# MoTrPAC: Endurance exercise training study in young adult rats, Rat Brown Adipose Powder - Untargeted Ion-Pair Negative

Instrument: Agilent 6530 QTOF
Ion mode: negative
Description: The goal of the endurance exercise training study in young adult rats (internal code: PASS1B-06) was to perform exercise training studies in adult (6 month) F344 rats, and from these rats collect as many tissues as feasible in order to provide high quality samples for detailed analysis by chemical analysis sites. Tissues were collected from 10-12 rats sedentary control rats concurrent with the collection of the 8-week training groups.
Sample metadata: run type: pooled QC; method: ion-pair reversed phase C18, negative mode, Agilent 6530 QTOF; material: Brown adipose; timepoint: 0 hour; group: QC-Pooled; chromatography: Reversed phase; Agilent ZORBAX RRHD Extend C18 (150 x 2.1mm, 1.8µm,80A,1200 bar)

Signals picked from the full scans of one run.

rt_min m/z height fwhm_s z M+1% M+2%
6.60 358.947 1.4e4 8 1 21 -
6.60 265.042 1.1e4 6 - - -
6.60 378.980 9.9e3 10 - - -
6.63 203.082 2.9e4 6 1 12 25
6.63 96.970 1.7e4 9 - - -
6.63 485.092 1.3e4 6 1 18 28
6.63 361.071 9.5e3 6 1 15 30
6.65 116.929 1.6e4 13 - - -
6.67 217.003 1.0e4 14 - - -
6.70 453.019 1.5e4 6 1 15 -
6.70 270.932 1.1e4 17 1 16 -
6.70 350.978 9.7e3 4 - - -
6.72 431.037 7.7e4 7 1 10 4
6.72 462.977 1.4e4 8 1 12 -
6.72 819.028 9.5e3 6 1 14 9
6.73 625.033 2.2e4 6 1 18 8
6.73 991.042 1.4e4 5 1 21 9
6.73 558.998 1.4e4 9 1 13 -
6.73 440.990 1.2e4 8 1 10 -
6.75 343.021 6.9e5 6 1 7 3
6.75 171.007 3.2e5 6 1 4 2
6.75 537.016 1.2e5 7 1 9 5
6.75 365.002 7.1e4 9 1 9 -
6.75 709.030 6.2e4 5 1 19 7
6.75 78.960 4.2e4 6 - - -
6.75 515.034 3.6e4 5 - - -
6.75 903.026 3.4e4 5 1 18 9
6.75 731.012 2.0e4 7 1 14 10
6.75 897.009 1.9e4 5 1 17 -
6.75 1091.005 1.7e4 5 1 37 19
6.75 552.984 1.5e4 7 - - -
6.75 797.046 1.4e4 6 1 20 11
6.75 472.063 1.3e4 7 - - -
6.75 1097.021 1.3e4 6 1 23 11
6.75 724.996 1.2e4 7 1 17 -
6.75 1069.022 9.7e3 5 1 35 -
6.75 918.992 9.6e3 7 1 18 -
6.75 1075.039 9.2e3 5 1 23 12
6.75 570.955 8.8e3 6 1 12 39
6.82 297.036 3.6e4 5 1 8 -
6.82 103.040 1.2e4 6 - - -
6.82 330.973 1.2e4 6 1 11 38
6.82 485.015 8.8e3 9 - - -
6.82 491.032 8.8e3 6 1 18 -
6.83 417.048 1.1e4 5 - - -
6.83 423.065 1.1e4 5 - - -
6.87 672.085 1.5e4 6 1 60 26
6.87 516.039 9.4e3 7 - - -
6.88 478.090 1.0e5 6 1 19 9
6.88 500.072 4.3e4 7 1 16 9
6.88 80.917 2.8e4 5 - - -
6.88 78.919 2.4e4 5 - - -
6.88 807.155 2.1e4 5 1 27 15
6.88 829.136 1.0e4 6 1 29 19
6.88 448.071 9.7e3 5 - - -
6.88 522.054 9.0e3 8 1 22 14
6.88 566.106 8.9e3 7 1 22 -
6.90 306.077 4.6e5 6 1 14 6
6.90 635.142 9.3e4 6 1 27 14
6.90 613.160 4.4e4 5 1 27 16
6.90 406.002 2.1e4 7 1 31 -
6.90 651.108 1.6e4 6 1 27 21
6.90 607.132 1.5e4 6 1 25 14
6.90 657.124 1.4e4 6 1 33 -
6.90 272.089 1.3e4 6 1 13 -
6.90 386.004 1.3e4 5 1 22 110
6.90 300.048 1.3e4 18 - - -
6.90 325.991 1.1e4 7 1 24 -
6.90 730.114 1.0e4 7 1 36 16
6.92 328.059 5.3e4 7 1 13 7
6.92 473.102 3.4e4 5 1 18 12
6.92 404.047 1.9e4 7 1 21 -
6.92 426.034 1.4e4 7 1 25 -
6.93 166.018 3.5e4 6 1 7 6
6.97 288.120 1.1e4 5 1 10 -
7.08 217.003 1.9e4 14 1 9 -
7.10 381.009 9.0e3 12 1 16 -
7.12 116.929 1.4e4 14 - - -
7.12 146.966 1.4e4 10 - - -
7.12 130.944 1.1e4 15 1 15 -
7.12 299.006 9.3e3 14 - - -
7.16 834.115 2.1e4 9 1 35 9
7.16 612.070 1.1e4 10 - - -
7.16 685.086 1.0e4 11 - - -
7.18 1005.149 1.9e4 10 - - -
7.20 662.103 1.1e6 8 1 25 5
7.20 540.054 6.0e5 8 1 19 4
7.20 993.657 2.0e5 7 2 81 -
7.20 662.604 4.8e4 8 - - -
7.20 932.633 1.9e4 7 2 70 -
7.20 601.078 1.6e4 8 2 47 -
7.25 760.077 6.2e4 10 1 26 -
7.25 1004.648 2.7e4 10 1 40 6
7.25 762.029 2.0e4 10 - - -
7.26 744.105 4.0e4 11 1 31 9
7.26 684.083 3.5e4 11 - - -
7.26 562.036 1.7e4 11 1 19 -
7.26 644.038 1.3e4 6 1 26 -
7.26 720.053 9.4e3 11 1 26 36
7.28 725.097 2.3e4 12 1 30 9
7.28 747.079 1.4e4 6 1 29 10
7.31 146.966 2.9e4 13 - - -
7.31 985.154 1.7e4 7 1 38 14
7.33 1007.136 1.1e4 6 1 40 15
7.35 322.045 3.2e4 8 1 12 -
7.36 61.989 1.2e4 43 - - -
7.40 217.003 2.0e4 15 1 10 -
7.40 381.009 1.2e4 12 1 13 -
7.41 422.999 1.2e4 9 - - -
7.51 103.004 8.8e3 6 - - -
7.53 355.005 1.1e4 6 - - -
7.55 350.110 1.2e4 6 1 22 -
7.61 116.929 1.3e4 15 - - -
7.66 980.017 2.8e4 8 1 28 8
7.66 141.017 1.2e4 16 - - -
7.70 423.000 1.1e4 12 1 12 -
7.70 214.182 1.1e4 17 1 17 -
7.71 130.945 1.6e4 26 1 17 -
7.71 299.006 1.1e4 16 1 14 -
7.73 381.010 1.2e4 15 - - -
7.75 146.966 2.3e4 25 - - -
7.85 982.991 3.5e4 10 1 23 5
7.88 493.027 3.6e4 6 1 16 8
7.88 515.008 9.1e3 6 1 20 -
7.90 323.029 2.5e5 7 1 12 2
7.90 647.065 2.2e5 6 1 21 6
7.90 408.006 4.4e4 7 1 12 -
7.90 669.046 3.5e4 6 1 19 -
7.90 971.100 3.4e4 5 1 34 11
7.90 345.011 2.5e4 8 1 11 -
7.90 993.082 2.1e4 5 1 31 14
7.90 422.955 1.2e4 6 - - -
7.90 420.999 1.1e4 7 1 19 -
7.90 405.031 1.1e4 7 1 14 -
7.90 1015.064 9.8e3 6 1 32 10
8.00 671.028 2.6e4 4 - - -
8.00 982.922 1.9e4 5 1 24 -
8.00 686.038 1.3e4 5 1 25 -
8.00 979.947 1.1e4 5 - - -
8.00 146.956 1.1e4 5 - - -
8.01 1043.060 1.2e4 5 1 35 13
8.03 347.015 1.8e5 5 1 13 3
8.03 710.048 1.3e5 5 1 26 8
8.03 362.025 1.2e5 5 1 14 2
8.03 695.038 8.7e4 5 1 25 6
8.03 1058.070 3.2e4 5 1 41 15
8.03 1073.079 3.0e4 4 1 36 14
8.03 732.028 2.0e4 5 1 27 9
8.03 1080.050 1.8e4 5 1 41 16
8.03 1095.059 1.6e4 4 1 49 15
8.03 431.987 1.3e4 5 1 24 5
8.03 747.037 1.1e4 4 - - -
8.03 717.018 1.1e4 5 1 27 -
8.05 725.057 5.3e4 4 - - -
8.05 1088.087 1.0e4 4 1 37 -
8.38 61.989 1.8e4 51 - - -
8.45 335.065 1.1e4 6 1 14 -
8.51 1085.148 1.0e4 9 1 32 -
8.53 693.120 1.6e6 6 1 25 6
8.53 1062.164 1.2e5 8 1 38 11
8.53 715.101 8.5e4 9 1 29 7
8.53 431.033 5.8e4 12 1 15 4
8.53 409.051 4.2e4 9 1 17 4
8.53 708.138 1.7e4 7 - - -
8.53 1078.132 1.2e4 9 1 44 21
8.55 346.056 1.3e6 8 1 12 2
8.55 1040.183 6.4e5 6 1 38 11
8.55 565.166 1.1e5 5 1 24 4
8.55 445.981 6.1e4 7 - - -
8.55 428.059 4.2e4 10 1 17 -
8.55 218.103 2.2e4 5 1 13 -
8.55 437.214 1.6e4 5 - - -
8.55 587.149 1.1e4 6 1 25 -
8.55 1055.199 9.2e3 6 1 42 17
8.56 1084.145 2.5e4 9 - - -
8.56 281.099 1.3e4 7 1 14 -
8.56 318.029 1.2e4 6 1 23 10
8.56 444.029 1.0e4 9 1 18 -
8.56 303.081 8.7e3 7 1 12 -
8.60 800.078 1.1e4 13 - - -
8.65 309.112 3.8e4 6 1 16 7
8.76 146.966 1.2e4 26 - - -
8.93 982.992 5.0e5 4 1 20 4
8.93 980.017 2.3e5 4 1 23 5
8.93 1051.946 9.3e3 4 1 37 -
9.03 655.108 1.6e4 13 - - -
9.03 958.207 1.3e4 11 1 46 23
9.03 649.094 1.2e4 10 - - -
9.04 633.126 1.1e5 10 - - -
9.06 611.145 2.1e6 7 1 26 13
9.06 711.070 1.0e4 9 - - -
9.09 634.129 2.9e4 9 1 51 -
9.11 661.127 1.4e4 6 1 34 21
9.13 554.123 6.5e4 6 1 26 12
9.16 822.180 4.4e4 3 1 30 15
9.16 257.027 1.0e4 4 - - -
9.18 1033.216 1.3e4 4 1 46 -
9.21 712.067 2.4e4 7 1 20 8
9.23 632.101 5.1e5 7 1 16 4
9.23 843.137 4.0e5 7 1 22 7
9.23 1054.173 2.4e5 7 1 28 8
9.23 501.031 8.9e4 7 1 14 4
9.23 948.655 5.3e4 6 1 21 4
9.23 1159.691 5.2e4 6 1 31 6
9.23 1160.192 3.2e4 6 1 20 6
9.23 614.090 2.9e4 7 1 19 5
9.23 825.126 2.8e4 7 1 24 7
9.23 949.157 2.7e4 5 1 16 4
9.23 1036.161 1.2e4 7 1 27 -
9.23 192.018 1.1e4 8 - - -
9.24 421.065 3.7e5 7 1 11 3
9.24 210.029 8.1e4 8 1 8 -
9.24 289.995 6.8e4 7 1 6 3
9.24 78.959 5.7e4 8 - - -
9.24 1054.674 3.2e4 7 1 18 5
9.24 96.970 2.2e4 8 - - -
9.24 176.936 1.6e4 7 - - -
9.24 1170.681 1.6e4 8 1 33 10
9.24 403.054 9.9e3 7 1 15 -
9.26 1065.164 2.0e4 7 1 28 6
9.26 959.646 1.4e4 8 2 62 -
9.26 1171.181 1.1e4 9 1 20 -
9.26 1065.665 1.1e4 8 1 21 -
9.28 1076.154 6.3e4 9 1 27 9
9.28 865.118 6.0e4 9 1 23 6
9.28 654.082 3.7e4 10 1 22 6
9.28 443.046 2.0e4 10 1 13 5
9.28 399.047 8.8e3 6 - - -
9.29 1098.136 1.5e4 5 1 35 11
9.29 887.100 1.2e4 6 1 26 8
9.31 1035.212 1.1e4 5 1 50 -
9.31 676.065 9.0e3 5 1 23 -
9.33 613.141 1.7e5 6 1 24 6
9.33 824.177 1.2e4 5 1 34 -
9.34 604.070 5.8e4 6 1 22 -
9.34 815.106 1.0e4 5 1 29 -
9.36 798.065 1.5e4 5 1 31 9
9.38 565.048 3.0e5 7 1 18 5
9.38 587.030 2.0e4 7 1 19 6
9.38 1131.103 1.0e4 5 1 37 17
9.39 1172.128 4.6e4 5 1 43 15
9.39 1194.110 2.0e4 6 1 36 14
9.39 839.092 1.9e4 9 1 27 11
9.41 606.075 1.3e6 7 1 20 5
9.43 628.056 8.2e4 8 1 22 5
9.44 713.034 1.3e4 8 1 20 7
9.46 535.037 2.0e4 6 1 18 6
9.53 146.966 1.2e4 20 - - -
9.54 588.075 4.9e4 6 1 20 6
9.59 618.086 2.7e4 6 1 19 8
9.66 558.065 5.1e5 7 1 18 5
9.66 1117.137 4.4e4 5 1 41 13
9.66 643.042 3.5e4 7 1 23 6
9.66 1139.118 3.3e4 5 1 42 15
9.66 580.046 2.4e4 7 1 21 6
9.66 1161.100 1.4e4 5 1 40 15
9.66 665.024 1.4e4 7 1 23 -
9.68 665.065 1.5e4 6 1 26 -
9.68 590.091 1.2e4 7 - - -
9.69 1001.088 1.2e4 5 1 29 14
9.73 442.017 2.7e4 6 1 14 -
9.74 402.995 1.1e4 5 1 14 4
9.78 827.046 9.1e3 4 1 23 -
9.79 742.069 1.4e5 5 1 24 6
9.79 357.090 3.4e4 6 1 16 6
9.79 620.022 1.6e4 6 1 18 -
9.79 862.018 1.1e4 5 1 25 14
9.81 840.037 6.8e4 5 1 30 12
9.81 938.004 2.3e4 5 1 24 19
9.81 455.057 1.4e4 5 1 11 13
9.81 959.986 1.4e4 4 1 31 18
9.83 96.961 1.3e4 7 - - -
9.84 882.036 2.2e4 5 1 28 -
9.86 762.086 8.6e4 5 1 28 12
9.86 784.068 4.0e4 4 1 26 11
9.88 664.119 1.1e6 6 1 27 6
9.88 686.099 4.2e4 6 1 29 8
9.88 194.927 1.1e4 5 - - -
9.89 523.989 1.8e4 6 1 15 -
9.89 1004.112 1.2e4 5 1 33 10
9.91 1091.146 1.2e5 5 1 37 14
9.91 1113.128 2.9e4 5 1 35 13
9.91 338.989 9.2e3 7 1 13 -
9.93 572.080 1.1e5 7 1 21 4
9.93 766.018 2.8e4 6 1 23 7
9.93 542.069 1.7e4 6 1 23 4
9.94 426.023 5.1e5 6 1 14 3
9.94 853.052 2.3e5 6 1 25 7
9.94 875.034 6.0e4 7 1 24 7
9.94 511.000 3.8e4 8 1 12 4
9.94 448.004 2.1e4 7 1 15 -
9.94 999.109 2.0e4 6 1 35 12
9.96 897.016 1.3e4 6 1 29 11
9.98 532.982 8.7e3 9 1 16 6
10.03 191.019 1.1e4 7 1 10 -
10.08 662.157 1.4e5 6 1 26 15
10.08 684.138 2.1e4 7 1 26 15
10.19 942.248 1.2e4 6 1 40 15
10.41 521.983 9.6e3 35 - - -
10.42 303.083 2.2e4 5 1 18 -
10.42 285.072 1.1e4 5 1 12 -
10.42 325.065 9.5e3 5 1 13 -
10.54 146.966 1.4e4 34 - - -
10.56 408.130 1.8e5 6 1 23 5
10.56 691.275 8.1e4 4 1 42 11
10.56 345.134 7.4e4 6 1 21 -
10.56 445.059 3.1e4 6 1 30 10
10.56 61.989 2.8e4 7 - - -
10.56 430.111 2.1e4 6 1 22 -
10.56 427.137 1.1e4 6 1 32 -
10.56 713.257 9.0e3 5 1 37 16
10.59 527.970 1.5e4 19 1 13 -
10.59 612.947 9.3e3 11 - - -
10.64 622.990 1.8e4 6 1 20 6
10.64 707.967 1.2e4 6 1 21 8
10.64 685.986 1.1e4 5 1 25 -
10.64 1129.984 9.2e3 5 1 33 -
10.66 579.026 3.4e5 7 1 19 5
10.66 601.008 5.6e4 6 1 16 6
10.66 1181.040 1.7e4 5 1 38 15
10.66 1159.059 1.1e4 5 1 48 16
10.66 1108.002 9.7e3 5 1 34 16
10.67 686.141 7.5e4 6 1 28 10
10.74 784.150 5.0e5 6 1 32 8
10.74 991.209 1.2e5 6 1 40 20
10.74 806.132 5.0e4 7 1 32 10
10.74 1013.191 2.5e4 7 1 47 24
10.74 869.127 1.8e4 7 1 41 12
10.74 891.109 1.4e4 8 1 33 12
10.74 495.101 1.1e4 6 2 49 -
10.94 606.931 9.2e3 10 - - -
10.96 1012.984 2.1e5 8 1 27 8
10.96 1034.966 6.4e4 11 1 26 10
10.96 1050.932 2.8e4 7 1 29 9
10.96 603.956 1.7e4 7 1 21 8
10.97 505.989 6.9e5 9 1 13 3
10.97 885.111 1.4e4 6 1 45 18
10.97 652.045 8.7e3 7 1 20 -
11.01 1065.895 2.7e4 9 1 31 12
11.02 527.970 5.4e4 14 - - -
11.02 1056.948 1.8e4 13 1 27 12
11.04 558.899 1.2e4 9 - - -
11.04 621.900 8.8e3 9 - - -
11.09 612.948 1.3e4 12 1 14 7
11.14 146.966 9.3e3 11 - - -
11.21 132.924 9.5e3 11 - - -
11.24 130.944 2.5e4 10 1 13 -
11.26 61.989 5.2e5 11 - - -
11.26 326.193 2.5e5 10 1 16 3
11.26 124.984 1.6e5 11 - - -
11.27 1124.086 1.9e4 10 1 43 -
11.31 1071.176 5.6e5 7 1 41 19
11.32 1093.156 1.1e5 8 1 43 22
11.32 535.084 7.2e4 7 2 43 -
11.32 1115.139 3.0e4 8 1 40 22
11.32 1082.167 2.4e4 5 2 94 -
11.32 1137.120 1.0e4 9 1 40 24
11.32 1093.658 9.4e3 6 1 37 -
11.34 59.014 9.2e3 8 1 6 -
11.39 766.106 8.1e5 6 1 28 11
11.39 788.087 1.3e5 7 1 29 11
11.41 980.016 2.9e4 6 1 27 6
11.41 873.063 2.2e4 7 1 30 13
11.41 810.068 2.0e4 6 1 27 10
11.42 895.044 1.6e4 7 1 28 17
11.51 808.117 1.1e5 6 1 28 10
11.51 830.099 2.6e4 6 1 29 11
11.54 372.214 9.3e3 7 1 25 -
11.66 1122.187 1.3e4 7 1 40 20
11.69 212.979 9.6e3 6 - - -
11.71 982.991 5.5e5 4 1 20 4
11.71 980.016 2.3e5 4 1 23 4
11.84 402.297 1.8e4 7 1 24 6
11.84 399.323 1.5e4 7 1 28 10
12.15 225.927 1.3e4 25 - - -
12.17 836.150 1.8e4 6 1 34 13
12.47 850.165 1.1e4 7 1 35 14
12.65 512.268 1.3e4 6 1 28 -
12.65 514.284 1.3e4 6 1 32 10
13.19 356.171 2.0e4 6 1 16 -
13.19 293.175 1.4e4 6 - - -
13.47 514.284 6.5e4 6 1 30 11
13.47 599.262 1.9e4 6 1 28 -
13.47 684.240 8.7e3 6 1 35 -
13.48 473.218 2.6e4 6 1 31 6
13.48 558.328 1.3e4 5 1 40 -
13.55 241.144 3.6e4 7 1 14 -
13.65 448.173 8.8e3 6 - - -
13.68 277.180 3.3e4 5 1 20 -
13.68 486.876 9.2e3 86 - - -
13.78 542.333 5.8e5 5 1 32 7
13.78 539.358 3.2e5 5 1 33 7
13.78 146.966 2.2e4 72 - - -
13.82 401.898 9.4e3 78 - - -
13.92 59.014 1.4e4 12 - - -
13.92 367.211 1.1e4 6 1 24 -
14.05 741.808 1.0e4 38 - - -
14.07 656.831 1.0e4 82 - - -
14.07 996.739 8.7e3 17 - - -
14.12 911.731 9.0e3 8 - - -
